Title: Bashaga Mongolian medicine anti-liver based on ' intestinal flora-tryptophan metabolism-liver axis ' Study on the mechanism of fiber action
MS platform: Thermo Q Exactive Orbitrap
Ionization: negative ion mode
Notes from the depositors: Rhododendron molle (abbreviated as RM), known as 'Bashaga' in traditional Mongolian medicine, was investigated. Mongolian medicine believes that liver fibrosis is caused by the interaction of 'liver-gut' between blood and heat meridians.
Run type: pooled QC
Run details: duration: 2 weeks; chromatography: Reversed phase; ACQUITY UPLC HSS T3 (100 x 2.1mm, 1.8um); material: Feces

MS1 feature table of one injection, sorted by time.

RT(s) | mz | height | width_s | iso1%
495 | 401.270 | 1.8e5 | 7 | -
495 | 499.268 | 6.1e4 | 9 | -
495 | 683.385 | 5.3e4 | 11 | -
495 | 576.203 | 5.1e4 | 13 | -
495 | 495.278 | 4.0e4 | 15 | -
495 | 195.806 | 2.5e4 | 17 | -
495 | 539.301 | 2.3e4 | 20 | -
497 | 610.338 | 1.6e5 | 11 | 42
497 | 521.294 | 1.1e5 | 11 | -
497 | 552.367 | 8.2e4 | 9 | -
497 | 627.327 | 6.4e4 | 9 | -
497 | 586.315 | 3.6e4 | 9 | -
497 | 263.866 | 2.9e4 | 31 | -
497 | 301.727 | 2.6e4 | 26 | -
497 | 244.884 | 2.6e4 | 24 | -
497 | 122.024 | 2.2e4 | 26 | -
500 | 507.317 | 5.1e5 | 13 | 27
500 | 243.196 | 3.0e5 | 9 | -
500 | 361.275 | 1.8e5 | 9 | -
500 | 625.468 | 1.7e5 | 20 | 43
500 | 601.299 | 7.9e4 | 11 | -
500 | 258.916 | 7.6e4 | 120 | -
500 | 363.221 | 5.9e4 | 11 | -
500 | 494.790 | 5.3e4 | 70 | -
500 | 340.854 | 4.6e4 | 57 | -
500 | 476.314 | 4.5e4 | 9 | -
500 | 326.903 | 4.4e4 | 41 | -
500 | 245.903 | 4.2e4 | 54 | -
500 | 265.148 | 3.7e4 | 15 | -
500 | 341.836 | 3.1e4 | 15 | -
500 | 363.876 | 3.0e4 | 39 | -
502 | 595.289 | 3.8e5 | 13 | 33
502 | 257.212 | 1.7e5 | 9 | -
502 | 674.336 | 1.3e5 | 11 | 29
502 | 599.320 | 1.1e5 | 22 | 33
502 | 389.270 | 6.5e4 | 20 | -
502 | 405.301 | 6.1e4 | 22 | -
502 | 472.833 | 5.1e4 | 85 | -
502 | 269.906 | 3.3e4 | 20 | -
502 | 191.928 | 3.2e4 | 35 | -
502 | 445.295 | 2.8e4 | 37 | -
502 | 333.859 | 2.7e4 | 22 | -
504 | 545.332 | 1.5e5 | 7 | -
504 | 240.902 | 1.3e5 | 83 | -
504 | 441.158 | 1.1e5 | 9 | -
504 | 395.153 | 9.0e4 | 11 | -
504 | 225.897 | 6.4e4 | 31 | -
504 | 355.849 | 3.4e4 | 24 | -
504 | 227.894 | 3.0e4 | 28 | -
504 | 340.836 | 2.7e4 | 22 | -
506 | 349.275 | 3.7e5 | 9 | -
506 | 450.268 | 1.8e5 | 9 | -
506 | 554.718 | 6.3e4 | 39 | -
506 | 470.312 | 6.0e4 | 9 | -
506 | 598.299 | 4.6e4 | 9 | -
506 | 305.176 | 3.9e4 | 22 | -
506 | 656.714 | 3.4e4 | 28 | -
506 | 294.869 | 2.3e4 | 22 | -
508 | 450.299 | 3.0e5 | 9 | 28
508 | 477.195 | 2.7e5 | 9 | -
508 | 343.230 | 4.9e4 | 13 | -
508 | 441.268 | 4.8e4 | 9 | -
508 | 484.790 | 4.6e4 | 35 | -
508 | 715.474 | 3.1e4 | 9 | -
508 | 304.869 | 3.0e4 | 28 | -
508 | 758.541 | 2.9e4 | 13 | -
508 | 506.357 | 2.3e4 | 30 | -
511 | 265.181 | 2.5e5 | 13 | -
511 | 554.318 | 2.2e5 | 11 | -
511 | 480.309 | 1.9e5 | 11 | -
511 | 533.258 | 1.2e5 | 13 | 39
511 | 433.296 | 1.2e5 | 9 | -
511 | 527.303 | 9.9e4 | 26 | 45
511 | 467.241 | 3.5e4 | 17 | -
513 | 361.275 | 5.2e5 | 9 | 23
513 | 339.254 | 4.4e5 | 9 | -
513 | 299.095 | 4.1e5 | 9 | -
513 | 257.212 | 3.4e5 | 7 | -
513 | 431.316 | 2.2e5 | 13 | 25
513 | 328.098 | 2.0e5 | 9 | -
513 | 432.279 | 1.7e5 | 9 | -
513 | 739.412 | 1.4e5 | 9 | -
513 | 215.868 | 9.6e4 | 37 | -
513 | 217.865 | 7.1e4 | 35 | -
513 | 242.887 | 6.5e4 | 35 | -
513 | 252.916 | 5.7e4 | 35 | -
513 | 232.858 | 5.6e4 | 48 | -
513 | 407.280 | 5.0e4 | 11 | -
513 | 259.878 | 3.8e4 | 26 | -
515 | 297.733 | 3.2e5 | 9 | 17
515 | 456.069 | 1.9e5 | 9 | -
515 | 458.066 | 1.5e5 | 11 | -
515 | 207.836 | 1.3e5 | 28 | -
515 | 205.839 | 1.2e5 | 85 | -
515 | 125.872 | 9.4e4 | 71 | -
515 | 553.315 | 9.2e4 | 11 | -
515 | 535.308 | 7.4e4 | 13 | -
515 | 127.869 | 6.4e4 | 30 | -
515 | 443.158 | 6.3e4 | 13 | -
515 | 209.918 | 6.2e4 | 15 | -
515 | 387.254 | 5.6e4 | 13 | -
515 | 493.263 | 4.8e4 | 11 | -
515 | 161.849 | 4.4e4 | 13 | -
515 | 295.922 | 4.3e4 | 17 | -
515 | 197.803 | 4.3e4 | 22 | -
515 | 234.855 | 4.0e4 | 41 | -
515 | 235.843 | 3.3e4 | 41 | -
515 | 253.794 | 3.2e4 | 24 | -
515 | 215.993 | 3.0e4 | 61 | -
515 | 248.960 | 2.7e4 | 9 | -
515 | 435.311 | 2.4e4 | 28 | -
517 | 507.317 | 3.4e5 | 11 | -
517 | 477.358 | 2.3e5 | 9 | 30
517 | 395.153 | 2.2e5 | 9 | -
517 | 118.926 | 1.8e5 | 61 | -
517 | 401.091 | 1.4e5 | 6 | -
517 | 463.379 | 8.1e4 | 24 | -
517 | 414.127 | 6.8e4 | 13 | -
517 | 424.156 | 5.6e4 | 13 | -
517 | 494.106 | 4.9e4 | 11 | -
517 | 194.924 | 4.6e4 | 44 | -
517 | 473.327 | 4.1e4 | 19 | -
517 | 323.259 | 3.7e4 | 13 | -
517 | 163.846 | 3.7e4 | 50 | -
517 | 131.070 | 3.4e4 | 28 | -
517 | 243.790 | 3.3e4 | 13 | -
517 | 619.420 | 3.1e4 | 37 | -
517 | 138.906 | 2.4e4 | 15 | -
519 | 421.296 | 4.2e5 | 6 | -
519 | 375.290 | 2.8e5 | 6 | -
519 | 497.289 | 2.5e5 | 24 | 25
519 | 118.898 | 1.9e5 | 11 | -
519 | 460.101 | 1.8e5 | 6 | -
519 | 462.098 | 1.6e5 | 6 | -
519 | 647.362 | 1.5e5 | 13 | 42
519 | 271.228 | 1.3e5 | 9 | -
519 | 469.257 | 1.1e5 | 19 | -
519 | 484.162 | 1.1e5 | 6 | -
519 | 524.307 | 1.0e5 | 6 | -
519 | 120.896 | 9.5e4 | 13 | -
519 | 152.885 | 8.6e4 | 6 | -
519 | 401.183 | 7.0e4 | 6 | -
519 | 179.841 | 6.9e4 | 11 | -
519 | 347.259 | 5.9e4 | 15 | -
519 | 551.395 | 5.9e4 | 45 | -
519 | 116.930 | 5.2e4 | 24 | -
519 | 226.830 | 4.6e4 | 24 | -
519 | 116.923 | 4.5e4 | 13 | -
519 | 116.024 | 3.9e4 | 30 | -
519 | 355.322 | 3.8e4 | 26 | -
519 | 525.379 | 3.3e4 | 35 | -
519 | 353.215 | 3.2e4 | 17 | -
519 | 214.859 | 3.0e4 | 15 | -
519 | 510.291 | 2.5e4 | 21 | -
521 | 536.132 | 2.6e5 | 9 | 30
521 | 106.040 | 1.6e5 | 11 | -
521 | 562.223 | 1.1e5 | 9 | -
521 | 504.218 | 1.0e5 | 9 | -
521 | 589.208 | 9.9e4 | 9 | -
521 | 505.353 | 6.2e4 | 102 | -
524 | 295.228 | 3.2e5 | 11 | 19
524 | 545.332 | 1.9e5 | 9 | -
524 | 459.311 | 1.1e5 | 9 | -
524 | 459.348 | 9.3e4 | 13 | -
524 | 601.411 | 9.3e4 | 11 | -
524 | 499.267 | 3.4e4 | 9 | -
526 | 337.200 | 2.5e5 | 7 | -
526 | 543.369 | 1.5e5 | 9 | -
526 | 146.922 | 1.5e5 | 91 | -
526 | 369.137 | 1.5e5 | 7 | -
526 | 173.925 | 9.6e4 | 9 | -
526 | 568.361 | 9.1e4 | 9 | -
526 | 290.854 | 5.7e4 | 15 | -
526 | 163.896 | 5.5e4 | 28 | -
526 | 594.221 | 4.8e4 | 11 | -
526 | 499.309 | 4.5e4 | 19 | -
528 | 580.234 | 2.6e5 | 9 | -
528 | 479.338 | 2.4e5 | 11 | -
528 | 250.145 | 2.1e5 | 9 | -
528 | 548.297 | 1.9e5 | 9 | -
528 | 434.336 | 1.4e5 | 9 | -
528 | 387.290 | 8.2e4 | 11 | -
528 | 189.931 | 6.3e4 | 34 | -
528 | 507.233 | 5.2e4 | 13 | -
528 | 501.320 | 4.7e4 | 24 | -
528 | 489.358 | 4.6e4 | 26 | -
528 | 249.892 | 4.5e4 | 54 | -
528 | 449.327 | 4.1e4 | 28 | -
528 | 525.288 | 2.8e4 | 9 | -
530 | 100.932 | 5.4e5 | 28 | -
530 | 580.334 | 2.8e5 | 11 | 27
530 | 561.281 | 2.1e5 | 22 | 16
530 | 453.301 | 1.7e5 | 9 | -
530 | 461.327 | 1.7e5 | 9 | -
530 | 553.315 | 1.1e5 | 6 | -
530 | 557.315 | 8.3e4 | 11 | -
530 | 209.833 | 5.6e4 | 34 | -
530 | 513.289 | 5.5e4 | 9 | -
532 | 434.153 | 4.6e5 | 9 | -
532 | 545.114 | 3.8e5 | 11 | 24
532 | 467.172 | 3.7e5 | 11 | 41
532 | 447.190 | 3.7e5 | 11 | 32
532 | 435.234 | 3.5e5 | 9 | -
532 | 464.094 | 3.5e5 | 9 | -
532 | 440.187 | 3.3e5 | 9 | -
532 | 499.109 | 2.9e5 | 11 | 29
532 | 398.176 | 2.5e5 | 11 | -
532 | 451.328 | 2.5e5 | 9 | -
532 | 491.338 | 2.3e5 | 9 | -
532 | 442.166 | 2.2e5 | 11 | -
532 | 428.187 | 1.9e5 | 11 | -
532 | 471.348 | 1.9e5 | 11 | -
532 | 354.188 | 1.8e5 | 15 | -
532 | 443.317 | 1.8e5 | 13 | -
532 | 451.143 | 1.7e5 | 11 | 42
532 | 475.215 | 1.7e5 | 6 | -
532 | 416.173 | 1.5e5 | 13 | -
532 | 433.296 | 1.5e5 | 15 | -
532 | 593.218 | 1.4e5 | 34 | -
532 | 623.452 | 1.3e5 | 85 | 52
532 | 464.180 | 1.1e5 | 9 | -
532 | 428.118 | 1.1e5 | 15 | -
532 | 436.150 | 1.0e5 | 11 | -
532 | 391.153 | 1.0e5 | 13 | -
532 | 403.179 | 9.6e4 | 9 | -
532 | 457.296 | 8.6e4 | 8 | -
532 | 571.289 | 7.2e4 | 11 | -
532 | 609.472 | 7.2e4 | 11 | -
532 | 177.844 | 6.5e4 | 13 | -
532 | 116.923 | 4.2e4 | 15 | -
532 | 557.068 | 3.0e4 | 8 | -
532 | 365.270 | 2.6e4 | 13 | -
534 | 444.181 | 2.9e5 | 11 | -
534 | 481.170 | 2.3e5 | 11 | -
534 | 194.905 | 1.5e5 | 11 | -
534 | 138.889 | 1.2e5 | 15 | -
534 | 483.166 | 1.0e5 | 8 | -
534 | 461.172 | 8.1e4 | 11 | -
534 | 562.105 | 7.6e4 | 17 | -
534 | 515.177 | 6.4e4 | 15 | -
536 | 132.867 | 5.5e5 | 45 | -
536 | 150.888 | 5.3e5 | 11 | -
536 | 608.188 | 5.2e5 | 9 | -
536 | 118.898 | 4.4e5 | 9 | -
536 | 153.867 | 4.0e5 | 26 | -
536 | 218.876 | 3.9e5 | 9 | -
536 | 595.237 | 2.9e5 | 6 | -
536 | 155.865 | 2.9e5 | 24 | -
536 | 134.864 | 2.9e5 | 34 | -
536 | 118.926 | 2.4e5 | 13 | -
536 | 578.246 | 2.1e5 | 6 | -
536 | 240.902 | 1.6e5 | 9 | -
536 | 213.882 | 1.5e5 | 15 | -
536 | 220.873 | 1.4e5 | 9 | -
536 | 226.909 | 1.4e5 | 19 | -
536 | 136.862 | 1.4e5 | 39 | -
536 | 152.885 | 1.4e5 | 13 | -
536 | 169.833 | 1.3e5 | 11 | -
536 | 120.895 | 1.2e5 | 13 | -
536 | 167.836 | 1.1e5 | 11 | -
536 | 164.835 | 9.1e4 | 9 | -
536 | 162.913 | 7.5e4 | 13 | -
536 | 178.842 | 6.8e4 | 17 | -
536 | 170.886 | 5.7e4 | 13 | -
536 | 160.934 | 5.6e4 | 13 | -
536 | 698.910 | 5.6e4 | 15 | -
536 | 154.868 | 4.8e4 | 26 | -
536 | 535.085 | 4.7e4 | 11 | -
536 | 197.906 | 4.6e4 | 13 | -
536 | 178.839 | 4.3e4 | 11 | -
536 | 248.960 | 4.3e4 | 13 | -
539 | 234.819 | 3.8e5 | 43 | -
539 | 297.153 | 3.5e5 | 24 | 19
539 | 146.922 | 1.7e5 | 58 | -
539 | 447.312 | 1.7e5 | 9 | -
539 | 507.369 | 1.4e5 | 34 | 39
539 | 257.819 | 1.1e5 | 41 | -
539 | 633.210 | 1.0e5 | 11 | -
539 | 180.899 | 9.9e4 | 54 | -
539 | 182.918 | 9.4e4 | 32 | -
539 | 218.824 | 8.5e4 | 28 | -
539 | 235.820 | 8.3e4 | 26 | -
539 | 148.918 | 8.1e4 | 71 | -
539 | 778.567 | 8.0e4 | 24 | -
539 | 494.106 | 7.2e4 | 22 | -
539 | 578.271 | 6.4e4 | 21 | -
539 | 492.109 | 6.2e4 | 28 | -
539 | 237.061 | 6.1e4 | 13 | -
539 | 356.047 | 5.9e4 | 15 | -
539 | 605.478 | 5.6e4 | 37 | -
539 | 253.794 | 5.1e4 | 19 | -
539 | 161.884 | 3.5e4 | 13 | -
539 | 215.879 | 3.4e4 | 11 | -
539 | 232.825 | 3.4e4 | 24 | -
541 | 591.318 | 3.4e5 | 9 | 44
541 | 297.733 | 1.7e5 | 19 | -
541 | 307.856 | 1.5e5 | 22 | -
541 | 295.736 | 1.5e5 | 22 | -
541 | 236.817 | 1.4e5 | 32 | -
541 | 293.249 | 9.4e4 | 15 | -
541 | 102.932 | 4.4e4 | 26 | -
541 | 420.841 | 3.7e4 | 11 | -
541 | 326.830 | 3.5e4 | 24 | -
543 | 551.343 | 4.1e5 | 11 | 36
543 | 583.457 | 3.1e5 | 9 | 29
543 | 409.296 | 1.6e5 | 9 | -
543 | 405.301 | 1.3e5 | 7 | -
543 | 535.400 | 7.2e4 | 43 | -
543 | 345.244 | 6.8e4 | 9 | -
543 | 381.337 | 6.3e4 | 32 | -
543 | 488.155 | 5.0e4 | 9 | -
543 | 524.132 | 4.9e4 | 9 | -
543 | 465.786 | 3.8e4 | 15 | -
543 | 239.903 | 3.4e4 | 17 | -
543 | 191.107 | 3.2e4 | 13 | -
543 | 358.841 | 2.9e4 | 11 | -
543 | 232.931 | 2.5e4 | 11 | -
545 | 389.270 | 3.0e5 | 11 | 28
545 | 585.352 | 2.4e5 | 9 | -
545 | 257.212 | 2.4e5 | 11 | -
545 | 538.323 | 2.1e5 | 11 | 25
545 | 640.292 | 1.6e5 | 9 | -
545 | 506.325 | 1.6e5 | 9 | -
545 | 413.269 | 1.4e5 | 9 | -
545 | 636.349 | 1.4e5 | 9 | -
545 | 668.286 | 8.8e4 | 9 | -
545 | 475.327 | 8.5e4 | 11 | -
545 | 390.161 | 6.2e4 | 9 | -
545 | 262.858 | 5.5e4 | 26 | -
545 | 337.861 | 4.8e4 | 41 | -
545 | 554.718 | 4.6e4 | 37 | -
545 | 541.316 | 4.4e4 | 11 | -
545 | 353.849 | 4.0e4 | 30 | -
545 | 279.196 | 3.6e4 | 13 | -
545 | 100.952 | 2.8e4 | 19 | -
547 | 473.327 | 2.7e5 | 9 | -
547 | 215.868 | 1.0e5 | 17 | -
547 | 441.232 | 6.8e4 | 11 | -
547 | 225.897 | 6.7e4 | 17 | -
547 | 217.865 | 6.0e4 | 15 | -
547 | 252.916 | 5.1e4 | 13 | -
547 | 612.315 | 4.6e4 | 11 | -
547 | 342.114 | 4.1e4 | 13 | -
547 | 234.855 | 3.3e4 | 17 | -
547 | 535.308 | 2.3e4 | 13 | -
549 | 401.270 | 1.8e5 | 11 | -
549 | 457.333 | 1.2e5 | 9 | -
549 | 489.322 | 9.8e4 | 7 | -
549 | 324.846 | 8.4e4 | 15 | -
549 | 481.257 | 8.1e4 | 17 | -
549 | 523.348 | 7.3e4 | 11 | -
549 | 157.862 | 6.8e4 | 32 | -
549 | 246.864 | 5.3e4 | 24 | -
549 | 316.778 | 4.9e4 | 19 | -
549 | 242.887 | 4.4e4 | 15 | -
549 | 506.340 | 4.3e4 | 22 | -
549 | 245.904 | 4.1e4 | 19 | -
549 | 261.851 | 3.9e4 | 19 | -
549 | 255.791 | 3.5e4 | 15 | -
549 | 362.783 | 3.3e4 | 30 | -
549 | 536.404 | 3.1e4 | 22 | -
549 | 249.849 | 3.1e4 | 15 | -
549 | 622.440 | 3.1e4 | 28 | -
552 | 375.290 | 4.6e5 | 11 | -
552 | 426.172 | 4.2e5 | 13 | -
552 | 443.174 | 3.5e5 | 13 | -
552 | 458.085 | 3.0e5 | 11 | -
552 | 460.082 | 2.7e5 | 13 | -
552 | 445.174 | 2.4e5 | 6 | -
552 | 325.275 | 1.8e5 | 15 | 27
552 | 473.364 | 1.0e5 | 21 | -
552 | 482.789 | 6.6e4 | 26 | -
552 | 471.310 | 4.2e4 | 11 | -
552 | 147.941 | 3.7e4 | 30 | -
554 | 482.146 | 1.3e5 | 9 | -
554 | 437.327 | 1.1e5 | 13 | -
554 | 441.263 | 4.4e4 | 9 | -
554 | 115.915 | 4.2e4 | 26 | -
554 | 165.928 | 2.7e4 | 17 | -
554 | 524.224 | 2.4e4 | 15 | -
556 | 467.315 | 2.4e5 | 13 | 23
556 | 564.240 | 1.4e5 | 9 | -
556 | 313.111 | 8.0e4 | 15 | -
556 | 549.291 | 6.2e4 | 6 | -
556 | 171.831 | 5.9e4 | 15 | -
556 | 340.854 | 4.9e4 | 22 | -
556 | 180.839 | 4.9e4 | 37 | -
556 | 533.257 | 4.5e4 | 9 | -
556 | 335.862 | 4.3e4 | 19 | -
556 | 134.887 | 4.0e4 | 22 | -
558 | 218.876 | 4.0e5 | 9 | -
558 | 135.970 | 3.9e5 | 13 | -
558 | 466.331 | 3.1e5 | 9 | 26
558 | 339.215 | 2.8e5 | 13 | -
558 | 120.895 | 2.7e5 | 9 | -
558 | 247.892 | 2.1e5 | 15 | -
558 | 194.905 | 2.1e5 | 9 | -
558 | 152.885 | 2.0e5 | 9 | -
558 | 622.204 | 1.8e5 | 9 | -
558 | 138.889 | 1.8e5 | 11 | -
